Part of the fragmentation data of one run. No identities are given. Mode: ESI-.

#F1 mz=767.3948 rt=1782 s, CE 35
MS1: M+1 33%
423.357 (318), 424.421 (93), 450.296 (100), 489.344 (121), 490.507 (117), 533.350 (316), 534.407 (172), 551.486 (290), 552.512 (131), 602.386 (103), 680.414 (507), 681.569 (261), 705.472 (387), 706.520 (429), 737.433 (118), 738.529 (112), 749.430 (999), 750.431 (951)

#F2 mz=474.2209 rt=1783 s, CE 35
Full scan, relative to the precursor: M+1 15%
283.154 (15), 288.300 (35), 298.245 (11), 300.353 (11), 301.209 (122), 327.173 (14), 345.285 (999), 357.246 (13), 358.202 (22), 372.221 (11), 411.312 (10), 412.241 (14), 428.746 (12), 429.350 (87), 430.379 (90), 438.948 (13), 455.244 (31), 456.295 (121)

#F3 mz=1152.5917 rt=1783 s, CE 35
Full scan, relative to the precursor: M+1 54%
384.189 (29), 482.286 (23), 1090.635 (92), 1108.554 (26), 1116.572 (22), 1134.542 (999)

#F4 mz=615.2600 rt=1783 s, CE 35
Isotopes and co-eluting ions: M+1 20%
210.069 (27), 213.161 (22), 225.144 (74), 324.278 (223), 325.221 (31), 342.216 (305), 422.230 (144), 439.301 (15), 440.349 (15), 485.386 (24), 486.449 (23), 553.372 (24), 570.461 (42), 571.493 (86), 584.425 (29), 596.573 (362), 597.350 (999), 605.490 (29)

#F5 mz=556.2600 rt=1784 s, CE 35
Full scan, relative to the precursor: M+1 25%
280.220 (21), 298.332 (24), 372.339 (19), 409.349 (276), 427.368 (293), 440.400 (11), 441.449 (21), 476.282 (16), 494.398 (17), 511.400 (35), 512.365 (24), 520.186 (146), 538.285 (999), 539.357 (12)

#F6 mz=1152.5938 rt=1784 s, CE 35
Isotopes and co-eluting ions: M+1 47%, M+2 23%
384.303 (24), 482.262 (25), 1090.621 (54), 1108.572 (23), 1116.569 (25), 1134.469 (999)

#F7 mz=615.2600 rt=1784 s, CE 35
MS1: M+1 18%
210.069 (24), 213.251 (20), 225.072 (66), 324.231 (239), 325.229 (28), 342.300 (351), 422.180 (158), 440.255 (17), 457.236 (17), 485.487 (17), 486.438 (21), 553.267 (32), 570.366 (49), 571.401 (86), 579.446 (17), 584.264 (37), 596.511 (264), 597.322 (999)

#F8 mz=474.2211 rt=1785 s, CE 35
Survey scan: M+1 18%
184.927 (17), 283.271 (30), 288.260 (36), 298.240 (14), 301.261 (107), 345.303 (999), 357.272 (16), 358.250 (17), 412.211 (16), 429.322 (82), 430.321 (102), 443.413 (16), 444.360 (11), 455.337 (34), 456.255 (108)

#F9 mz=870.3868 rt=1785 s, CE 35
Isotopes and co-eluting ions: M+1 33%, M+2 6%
466.326 (38), 468.357 (25), 512.311 (80), 595.279 (45), 596.481 (62), 723.405 (84), 724.464 (101), 741.410 (111), 754.646 (28), 825.481 (31), 826.429 (119), 834.571 (60), 835.427 (55), 839.350 (19), 840.529 (22), 851.582 (162), 852.466 (562), 853.482 (999)

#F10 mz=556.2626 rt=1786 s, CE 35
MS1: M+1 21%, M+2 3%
257.130 (11), 280.259 (16), 298.274 (29), 365.353 (15), 372.246 (33), 409.289 (303), 427.311 (352), 440.443 (11), 441.391 (20), 476.340 (22), 493.520 (12), 494.352 (19), 511.301 (35), 512.292 (25), 520.216 (100), 538.240 (999)

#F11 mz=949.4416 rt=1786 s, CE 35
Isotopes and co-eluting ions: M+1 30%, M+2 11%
446.289 (144), 476.442 (104), 561.396 (74), 573.306 (69), 591.349 (767), 671.469 (59), 689.453 (94), 706.413 (44), 737.332 (126), 738.430 (72), 799.443 (66), 834.454 (209), 907.555 (62), 913.477 (52), 914.472 (80), 930.610 (240), 931.483 (999), 932.424 (575)

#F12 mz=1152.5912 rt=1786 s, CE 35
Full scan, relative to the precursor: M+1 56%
384.215 (24), 482.280 (27), 1090.592 (68), 1091.548 (31), 1108.627 (17), 1116.531 (18), 1117.618 (11), 1134.535 (999), 1135.523 (430)

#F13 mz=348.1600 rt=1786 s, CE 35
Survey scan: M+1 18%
119.108 (21), 162.896 (109), 167.025 (19), 180.026 (999), 183.964 (15), 190.018 (11), 198.159 (50), 233.218 (73), 242.156 (36), 243.220 (19), 261.268 (140), 277.209 (137), 286.277 (29), 299.229 (16), 304.192 (554), 318.182 (330), 329.233 (42), 330.264 (50)

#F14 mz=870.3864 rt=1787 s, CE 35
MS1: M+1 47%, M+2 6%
512.282 (26), 595.452 (36), 596.397 (89), 597.365 (33), 723.411 (57), 724.433 (91), 741.407 (76), 754.433 (28), 781.511 (18), 808.615 (38), 825.576 (52), 826.527 (49), 834.502 (63), 835.572 (49), 840.661 (22), 851.518 (128), 852.461 (510), 853.401 (999)

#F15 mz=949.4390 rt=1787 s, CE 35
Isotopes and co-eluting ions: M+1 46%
446.305 (172), 476.241 (117), 561.417 (74), 573.257 (101), 591.349 (813), 671.405 (79), 689.312 (132), 706.273 (72), 737.397 (98), 738.452 (48), 799.468 (51), 834.463 (177), 907.469 (80), 913.468 (57), 914.474 (84), 930.420 (173), 931.440 (999), 932.431 (674)

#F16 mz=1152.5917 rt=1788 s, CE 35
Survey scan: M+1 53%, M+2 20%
384.143 (38), 482.358 (25), 1090.480 (76), 1091.630 (55), 1108.639 (25), 1109.635 (18), 1117.539 (19), 1134.542 (999), 1135.557 (661)

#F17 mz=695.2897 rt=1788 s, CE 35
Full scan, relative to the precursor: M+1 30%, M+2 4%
558.299 (10), 576.323 (11), 633.398 (23), 659.341 (23), 677.398 (999), 678.321 (294)

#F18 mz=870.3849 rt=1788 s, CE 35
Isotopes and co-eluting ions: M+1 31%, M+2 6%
466.408 (18), 595.307 (68), 596.450 (53), 613.323 (15), 723.446 (77), 724.421 (131), 741.498 (96), 754.432 (20), 809.089 (15), 821.465 (15), 825.552 (69), 826.542 (101), 834.294 (51), 835.527 (31), 839.592 (14), 851.461 (121), 852.441 (517), 853.413 (999)

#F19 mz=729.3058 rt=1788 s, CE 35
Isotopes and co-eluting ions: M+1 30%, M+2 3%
225.091 (57), 244.149 (49), 324.182 (93), 342.217 (373), 386.192 (57), 422.296 (61), 615.471 (131), 666.591 (63), 667.449 (119), 668.366 (62), 684.478 (120), 685.361 (360), 694.344 (75), 695.442 (131), 698.499 (52), 710.408 (550), 711.355 (999), 712.351 (317)

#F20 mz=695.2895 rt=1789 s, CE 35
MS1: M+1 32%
547.244 (11), 558.341 (12), 576.361 (16), 633.420 (32), 659.484 (18), 677.339 (999)

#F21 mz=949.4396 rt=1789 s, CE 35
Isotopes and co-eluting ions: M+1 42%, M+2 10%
446.331 (140), 476.288 (112), 561.456 (61), 573.320 (81), 591.355 (747), 671.305 (56), 689.369 (93), 706.418 (34), 737.394 (43), 799.634 (50), 834.445 (143), 907.461 (67), 913.422 (37), 914.440 (130), 915.523 (44), 919.546 (29), 931.386 (999), 932.477 (580)

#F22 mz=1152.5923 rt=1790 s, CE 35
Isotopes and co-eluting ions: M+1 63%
384.322 (24), 482.206 (20), 1090.547 (74), 1091.615 (28), 1108.518 (28), 1109.709 (11), 1116.572 (21), 1134.541 (999), 1135.552 (310)

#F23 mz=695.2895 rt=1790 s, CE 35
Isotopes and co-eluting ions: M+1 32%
576.370 (12), 633.366 (28), 659.371 (21), 677.353 (999), 678.321 (350)

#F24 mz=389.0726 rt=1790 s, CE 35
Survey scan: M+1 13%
128.049 (116), 146.888 (74), 173.043 (55), 191.077 (999), 197.061 (40), 209.182 (47), 239.128 (73), 241.127 (898), 242.119 (165), 243.172 (43), 257.110 (83), 259.200 (45), 344.352 (151), 345.260 (117), 352.231 (163), 358.252 (61), 370.241 (568), 371.291 (390)

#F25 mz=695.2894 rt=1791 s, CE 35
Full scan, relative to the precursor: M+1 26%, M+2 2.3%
558.176 (11), 576.428 (11), 615.496 (10), 633.320 (25), 659.351 (27), 677.334 (999)

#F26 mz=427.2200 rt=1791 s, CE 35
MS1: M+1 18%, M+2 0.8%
127.925 (297), 181.159 (21), 183.103 (10), 199.118 (20), 201.143 (14), 225.186 (11), 243.210 (74), 280.272 (70), 298.309 (341), 365.278 (156), 383.290 (94), 409.248 (999)

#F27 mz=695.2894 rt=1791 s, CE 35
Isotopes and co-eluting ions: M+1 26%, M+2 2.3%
576.360 (10), 633.389 (22), 659.380 (19), 677.369 (999), 678.307 (273)

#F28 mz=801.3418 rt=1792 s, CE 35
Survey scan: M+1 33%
567.417 (72), 753.601 (16), 756.633 (14), 757.468 (25), 765.373 (24), 770.504 (17), 771.424 (11), 782.892 (338), 783.542 (999)

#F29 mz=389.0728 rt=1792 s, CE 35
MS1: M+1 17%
127.968 (110), 129.000 (42), 146.941 (30), 172.925 (30), 190.947 (470), 209.085 (37), 239.165 (65), 241.099 (999), 242.230 (116), 257.124 (88), 274.308 (30), 344.218 (136), 345.314 (158), 352.277 (168), 353.180 (35), 358.287 (89), 370.134 (692), 371.178 (350)

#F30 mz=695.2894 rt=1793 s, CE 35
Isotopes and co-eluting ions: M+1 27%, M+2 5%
547.333 (10), 558.208 (13), 576.388 (13), 633.481 (24), 659.286 (27), 677.331 (999)

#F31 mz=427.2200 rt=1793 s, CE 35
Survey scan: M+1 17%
127.966 (308), 163.148 (17), 181.168 (17), 183.186 (21), 199.126 (10), 201.135 (11), 213.103 (12), 225.120 (11), 243.111 (65), 254.293 (16), 280.298 (39), 298.205 (372), 365.383 (135), 383.279 (115), 409.316 (999)

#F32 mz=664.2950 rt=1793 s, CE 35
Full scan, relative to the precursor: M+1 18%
361.146 (12), 404.366 (14), 464.309 (16), 492.363 (10), 500.474 (10), 501.273 (18), 518.172 (37), 519.345 (42), 558.379 (11), 563.389 (129), 576.406 (368), 602.460 (27), 620.310 (999), 628.372 (142), 645.324 (71), 646.380 (425)

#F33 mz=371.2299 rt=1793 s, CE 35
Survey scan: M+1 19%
108.938 (12), 127.009 (203), 128.019 (19), 145.055 (195), 152.020 (12), 223.136 (14), 225.147 (999), 256.162 (41), 282.221 (22), 309.337 (64), 327.341 (250), 341.250 (14), 353.238 (374)

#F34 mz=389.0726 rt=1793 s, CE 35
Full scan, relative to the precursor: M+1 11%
128.030 (104), 128.952 (46), 147.027 (81), 172.939 (69), 190.968 (832), 209.120 (66), 238.180 (43), 239.166 (98), 241.098 (999), 242.192 (144), 257.071 (69), 344.339 (149), 345.384 (106), 352.208 (172), 353.280 (41), 358.371 (55), 370.200 (567), 371.145 (338)

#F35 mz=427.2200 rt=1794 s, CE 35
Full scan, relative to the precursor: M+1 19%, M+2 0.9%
127.928 (306), 181.137 (20), 199.223 (28), 243.123 (49), 280.250 (53), 298.270 (371), 365.285 (141), 382.417 (15), 383.414 (125), 409.282 (999)

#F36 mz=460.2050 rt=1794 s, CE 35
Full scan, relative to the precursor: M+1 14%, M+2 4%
281.164 (35), 331.312 (16), 397.362 (12), 415.286 (48), 416.405 (15), 424.202 (13), 425.230 (37), 429.374 (13), 442.191 (999)

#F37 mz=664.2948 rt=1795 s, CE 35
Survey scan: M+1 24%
361.169 (15), 404.361 (12), 448.260 (15), 464.352 (34), 500.330 (14), 501.359 (14), 518.389 (70), 519.296 (43), 548.528 (12), 563.399 (140), 575.794 (32), 576.439 (338), 602.354 (26), 620.323 (999), 628.343 (200), 634.339 (11), 645.590 (92), 646.386 (577)

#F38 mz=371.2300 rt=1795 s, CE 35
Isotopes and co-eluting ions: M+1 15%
108.968 (11), 126.934 (208), 128.072 (18), 145.019 (214), 197.234 (14), 223.172 (30), 225.122 (999), 256.287 (41), 282.141 (10), 309.304 (64), 327.336 (259), 341.225 (11), 353.201 (390)

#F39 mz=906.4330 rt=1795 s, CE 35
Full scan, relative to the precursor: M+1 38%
536.437 (31), 557.431 (21), 614.481 (15), 713.407 (109), 745.436 (23), 756.694 (22), 757.458 (66), 775.472 (53), 788.467 (22), 801.444 (28), 818.450 (140), 819.518 (50), 832.437 (97), 844.443 (38), 862.425 (999), 876.413 (75), 887.579 (25), 888.449 (147)

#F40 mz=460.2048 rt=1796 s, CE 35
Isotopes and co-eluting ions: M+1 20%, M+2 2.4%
281.239 (38), 331.272 (16), 397.391 (10), 415.389 (45), 416.449 (19), 425.192 (46), 429.468 (16), 442.259 (999)

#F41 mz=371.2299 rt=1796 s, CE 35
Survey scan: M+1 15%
126.943 (204), 127.977 (19), 145.081 (219), 151.985 (16), 223.079 (17), 225.127 (999), 240.194 (13), 256.240 (18), 309.322 (36), 327.330 (274), 341.359 (14), 353.214 (399)

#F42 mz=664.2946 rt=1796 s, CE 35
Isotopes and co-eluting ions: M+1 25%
361.186 (21), 394.318 (18), 404.329 (14), 462.306 (17), 464.378 (59), 500.315 (28), 501.419 (19), 518.376 (114), 519.282 (35), 563.279 (140), 575.786 (29), 576.465 (335), 602.359 (42), 620.325 (999), 628.315 (326), 629.455 (19), 645.458 (124), 646.388 (973)

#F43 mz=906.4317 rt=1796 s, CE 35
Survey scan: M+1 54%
536.426 (19), 557.309 (22), 662.467 (16), 713.477 (91), 745.381 (21), 757.502 (72), 775.408 (55), 788.509 (23), 800.478 (14), 801.556 (36), 818.485 (135), 819.558 (64), 832.529 (77), 844.474 (75), 862.451 (999), 876.559 (84), 887.671 (24), 888.475 (128)

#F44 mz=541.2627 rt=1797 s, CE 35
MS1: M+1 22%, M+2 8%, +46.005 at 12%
184.020 (42), 243.284 (23), 394.223 (27), 395.288 (30), 412.263 (999), 427.385 (22), 451.240 (25), 479.405 (78), 480.353 (16), 496.411 (35), 497.374 (768), 506.491 (20), 507.322 (37), 510.352 (17), 511.410 (32), 523.228 (904), 524.367 (196), 531.980 (19)

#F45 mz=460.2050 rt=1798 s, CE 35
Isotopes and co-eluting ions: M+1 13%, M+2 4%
281.157 (43), 331.215 (17), 397.267 (12), 415.315 (49), 416.371 (15), 425.334 (46), 429.380 (15), 442.259 (999), 443.358 (11)

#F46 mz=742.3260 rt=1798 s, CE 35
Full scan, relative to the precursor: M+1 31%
356.184 (15), 387.335 (17), 404.342 (19), 466.350 (35), 468.365 (14), 484.300 (34), 498.460 (13), 510.347 (14), 569.522 (13), 577.490 (45), 595.396 (267), 613.391 (153), 698.432 (117), 706.294 (44), 707.643 (26), 712.482 (13), 724.370 (999), 725.329 (42)

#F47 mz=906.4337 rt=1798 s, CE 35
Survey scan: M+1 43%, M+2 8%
536.494 (13), 557.364 (16), 614.436 (16), 713.435 (105), 745.529 (33), 756.513 (25), 757.436 (67), 775.533 (53), 788.546 (29), 801.441 (37), 818.435 (126), 819.537 (55), 832.527 (82), 844.405 (64), 862.434 (999), 876.436 (78), 887.735 (25), 888.449 (114)

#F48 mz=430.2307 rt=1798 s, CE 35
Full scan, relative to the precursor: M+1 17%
127.928 (48), 199.087 (148), 209.149 (29), 300.322 (101), 316.269 (31), 326.201 (44), 343.206 (305), 352.348 (47), 366.318 (61), 368.349 (76), 383.354 (139), 385.289 (34), 386.294 (36), 396.263 (271), 400.290 (999), 411.280 (215), 412.440 (187), 413.353 (616)

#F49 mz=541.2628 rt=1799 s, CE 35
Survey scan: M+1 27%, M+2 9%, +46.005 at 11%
184.041 (44), 243.175 (26), 313.211 (15), 377.303 (16), 394.314 (20), 395.316 (34), 396.977 (18), 412.284 (999), 427.352 (18), 479.434 (58), 497.385 (733), 506.414 (18), 507.363 (32), 510.395 (22), 511.505 (32), 522.348 (132), 523.299 (865), 524.432 (151)

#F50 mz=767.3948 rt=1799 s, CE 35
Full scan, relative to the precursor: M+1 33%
423.412 (292), 450.332 (120), 489.406 (177), 490.470 (66), 505.484 (101), 533.342 (381), 551.432 (337), 590.212 (71), 602.389 (137), 608.525 (71), 652.456 (175), 680.412 (668), 705.565 (559), 719.365 (103), 723.527 (81), 737.506 (151), 748.607 (139), 749.379 (999)

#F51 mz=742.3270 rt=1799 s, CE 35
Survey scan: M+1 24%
355.360 (20), 356.303 (14), 384.409 (14), 452.290 (13), 498.361 (19), 551.370 (14), 569.453 (12), 577.399 (36), 595.325 (220), 613.510 (209), 680.281 (15), 697.632 (18), 698.573 (103), 706.539 (37), 711.756 (17), 712.532 (44), 724.448 (999), 725.375 (22)

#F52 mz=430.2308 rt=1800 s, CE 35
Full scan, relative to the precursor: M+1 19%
128.037 (28), 198.999 (108), 300.269 (74), 316.332 (45), 325.288 (27), 329.218 (37), 343.239 (294), 352.276 (43), 366.353 (61), 368.287 (87), 383.371 (124), 385.301 (29), 386.272 (46), 396.305 (266), 400.273 (999), 411.271 (96), 412.264 (157), 413.270 (607)

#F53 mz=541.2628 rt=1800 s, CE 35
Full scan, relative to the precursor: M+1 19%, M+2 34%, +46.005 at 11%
184.085 (42), 243.212 (22), 394.368 (34), 395.309 (34), 412.297 (999), 425.483 (13), 427.417 (16), 444.287 (16), 451.104 (14), 479.363 (66), 497.329 (657), 506.437 (23), 507.360 (34), 510.371 (18), 511.543 (23), 522.589 (93), 523.284 (728), 524.379 (172)

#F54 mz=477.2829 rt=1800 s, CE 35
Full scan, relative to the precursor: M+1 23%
189.090 (166), 207.191 (233), 215.019 (97), 216.112 (35), 225.209 (105), 232.993 (95), 242.192 (80), 243.230 (157), 251.137 (988), 302.271 (63), 320.366 (37), 336.365 (50), 364.354 (33), 379.296 (51), 415.405 (170), 433.452 (112), 441.415 (128), 459.330 (999)

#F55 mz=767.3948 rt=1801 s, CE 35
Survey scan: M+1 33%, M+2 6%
423.391 (225), 450.412 (96), 489.397 (128), 490.547 (68), 505.361 (77), 533.385 (344), 551.411 (307), 590.314 (69), 602.397 (93), 608.580 (93), 652.552 (227), 680.403 (513), 705.453 (576), 719.493 (76), 723.545 (80), 737.495 (126), 748.475 (82), 749.413 (999)

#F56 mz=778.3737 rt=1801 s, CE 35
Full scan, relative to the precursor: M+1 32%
408.258 (22), 585.393 (179), 603.529 (14), 628.528 (51), 629.461 (132), 635.525 (15), 646.566 (17), 647.462 (115), 660.324 (52), 673.393 (49), 690.419 (100), 691.390 (162), 704.510 (152), 716.438 (52), 734.380 (999), 748.392 (237), 759.630 (33), 760.414 (182)

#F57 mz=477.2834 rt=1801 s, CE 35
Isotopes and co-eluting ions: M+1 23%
154.024 (57), 189.117 (116), 207.200 (227), 215.124 (115), 223.195 (42), 225.124 (104), 233.076 (87), 243.256 (147), 251.123 (999), 302.273 (58), 336.271 (43), 340.373 (36), 379.259 (50), 415.349 (175), 433.460 (127), 441.397 (87), 447.345 (31), 459.331 (981)

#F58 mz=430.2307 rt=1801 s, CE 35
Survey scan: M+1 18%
128.037 (26), 199.130 (89), 300.151 (83), 326.261 (30), 334.353 (35), 343.300 (271), 352.363 (30), 366.293 (58), 368.354 (38), 383.358 (78), 385.276 (24), 386.361 (29), 395.277 (18), 396.303 (228), 400.312 (999), 411.346 (134), 412.255 (107), 413.233 (545)

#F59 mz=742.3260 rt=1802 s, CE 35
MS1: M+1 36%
356.314 (12), 466.301 (21), 484.372 (12), 577.435 (33), 595.342 (208), 613.359 (136), 697.651 (17), 698.595 (77), 706.445 (30), 724.384 (999)

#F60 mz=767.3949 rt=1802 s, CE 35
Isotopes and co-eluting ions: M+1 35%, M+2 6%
423.350 (256), 450.448 (95), 489.388 (153), 490.389 (51), 505.313 (70), 533.428 (309), 551.447 (277), 590.276 (62), 602.347 (102), 608.438 (95), 652.534 (256), 680.500 (558), 705.524 (535), 719.515 (95), 723.495 (81), 737.358 (119), 748.404 (83), 749.429 (999)

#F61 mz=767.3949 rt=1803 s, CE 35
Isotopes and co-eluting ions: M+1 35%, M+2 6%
423.423 (292), 424.375 (156), 489.427 (102), 490.491 (140), 533.338 (281), 534.394 (159), 551.425 (228), 552.521 (177), 608.496 (148), 652.482 (400), 653.529 (201), 680.439 (449), 681.497 (372), 705.498 (292), 706.545 (409), 724.509 (130), 749.392 (623), 750.398 (999)

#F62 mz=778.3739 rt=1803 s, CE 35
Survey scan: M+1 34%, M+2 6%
408.376 (23), 585.451 (193), 603.421 (18), 611.341 (13), 628.440 (31), 629.414 (127), 635.541 (12), 646.610 (35), 647.500 (94), 660.375 (35), 673.492 (57), 690.406 (91), 691.499 (154), 704.387 (181), 716.405 (63), 734.380 (999), 748.411 (200), 760.390 (194)

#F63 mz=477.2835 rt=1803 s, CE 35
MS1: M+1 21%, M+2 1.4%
154.033 (61), 189.105 (134), 207.197 (259), 215.115 (97), 223.229 (29), 225.128 (82), 233.110 (100), 242.188 (69), 243.170 (172), 251.144 (999), 302.267 (44), 336.321 (51), 340.326 (41), 379.205 (55), 415.388 (174), 433.376 (108), 441.463 (132), 459.348 (949)

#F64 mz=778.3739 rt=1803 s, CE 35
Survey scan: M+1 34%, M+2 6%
585.342 (162), 586.414 (152), 629.237 (190), 630.370 (124), 647.407 (70), 648.366 (95), 673.404 (72), 690.436 (95), 691.434 (233), 692.522 (177), 704.448 (114), 705.415 (161), 734.390 (856), 735.399 (999), 748.343 (198), 749.473 (262), 760.383 (166), 761.383 (259)

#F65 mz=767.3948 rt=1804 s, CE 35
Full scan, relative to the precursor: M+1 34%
423.403 (280), 424.398 (121), 490.416 (123), 533.362 (276), 534.398 (220), 551.422 (196), 552.510 (172), 608.485 (174), 652.447 (307), 653.444 (215), 680.420 (417), 681.448 (344), 705.471 (306), 706.442 (424), 720.481 (119), 723.413 (130), 749.451 (734), 750.380 (999)

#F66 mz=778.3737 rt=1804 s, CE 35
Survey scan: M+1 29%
408.388 (16), 585.413 (222), 603.490 (15), 628.680 (45), 629.476 (95), 646.710 (30), 647.525 (90), 660.432 (33), 672.944 (15), 673.550 (61), 690.393 (121), 691.416 (177), 704.464 (173), 716.355 (48), 734.390 (999), 748.488 (214), 759.833 (15), 760.457 (162)

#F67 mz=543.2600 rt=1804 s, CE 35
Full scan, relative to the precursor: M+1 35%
203.174 (31), 223.139 (50), 265.139 (999), 396.430 (20), 412.267 (62), 413.322 (265), 414.446 (70), 427.460 (65), 428.460 (167), 480.343 (17), 481.363 (69), 498.422 (140), 499.452 (101), 513.505 (76), 524.402 (301), 525.338 (908), 526.536 (21), 533.658 (22)

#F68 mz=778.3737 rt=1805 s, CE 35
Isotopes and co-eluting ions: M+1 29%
585.378 (183), 586.462 (156), 629.403 (150), 630.414 (127), 647.480 (75), 648.374 (88), 690.347 (61), 691.431 (216), 692.505 (159), 704.398 (102), 705.321 (168), 717.421 (58), 734.418 (766), 735.403 (999), 748.329 (163), 749.517 (257), 760.609 (130), 761.422 (204)

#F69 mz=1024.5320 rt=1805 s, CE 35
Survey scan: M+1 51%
607.500 (65), 651.355 (37), 749.506 (14), 816.563 (13), 909.425 (12), 944.444 (10), 962.541 (161), 980.355 (36), 988.538 (77), 1006.511 (999), 1007.391 (11)

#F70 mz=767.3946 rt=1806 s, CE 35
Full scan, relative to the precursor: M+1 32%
423.337 (283), 489.390 (144), 490.503 (113), 505.326 (106), 533.333 (378), 534.402 (167), 551.398 (303), 602.320 (125), 608.506 (183), 652.423 (474), 653.446 (160), 680.415 (568), 681.442 (286), 705.484 (460), 706.527 (265), 723.468 (144), 749.412 (999), 750.375 (688)

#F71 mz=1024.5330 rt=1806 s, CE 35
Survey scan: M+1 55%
607.541 (90), 651.416 (24), 749.524 (13), 816.534 (10), 860.612 (17), 944.405 (31), 962.523 (132), 980.476 (54), 988.476 (58), 1006.525 (999)

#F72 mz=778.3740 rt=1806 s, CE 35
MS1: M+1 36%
585.337 (205), 586.400 (155), 629.453 (170), 630.444 (110), 647.472 (109), 648.474 (103), 690.346 (105), 691.421 (283), 692.420 (169), 704.438 (159), 705.465 (129), 716.392 (62), 734.435 (999), 735.395 (925), 748.338 (140), 749.398 (231), 760.467 (192), 761.422 (220)

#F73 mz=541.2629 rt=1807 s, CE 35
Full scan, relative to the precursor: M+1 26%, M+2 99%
203.038 (38), 223.205 (58), 247.029 (25), 265.110 (991), 277.316 (31), 412.270 (98), 413.300 (308), 414.316 (48), 427.271 (49), 428.311 (141), 480.358 (49), 481.371 (71), 498.491 (164), 499.454 (110), 513.215 (106), 524.343 (245), 525.320 (999), 526.367 (23)

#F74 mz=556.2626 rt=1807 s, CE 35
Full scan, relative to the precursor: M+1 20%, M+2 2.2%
257.078 (17), 280.223 (16), 298.331 (22), 372.425 (29), 409.279 (308), 410.380 (68), 427.261 (349), 428.351 (132), 442.356 (16), 476.420 (17), 494.360 (15), 512.497 (23), 513.483 (40), 520.282 (99), 521.336 (58), 527.392 (18), 538.324 (999), 539.335 (505)

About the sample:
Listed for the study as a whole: food metagenome, blank sample
MS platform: LTQ-FT (Thermo Fisher Scientific)
Run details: food: Natto; organism: food metagenome
Title: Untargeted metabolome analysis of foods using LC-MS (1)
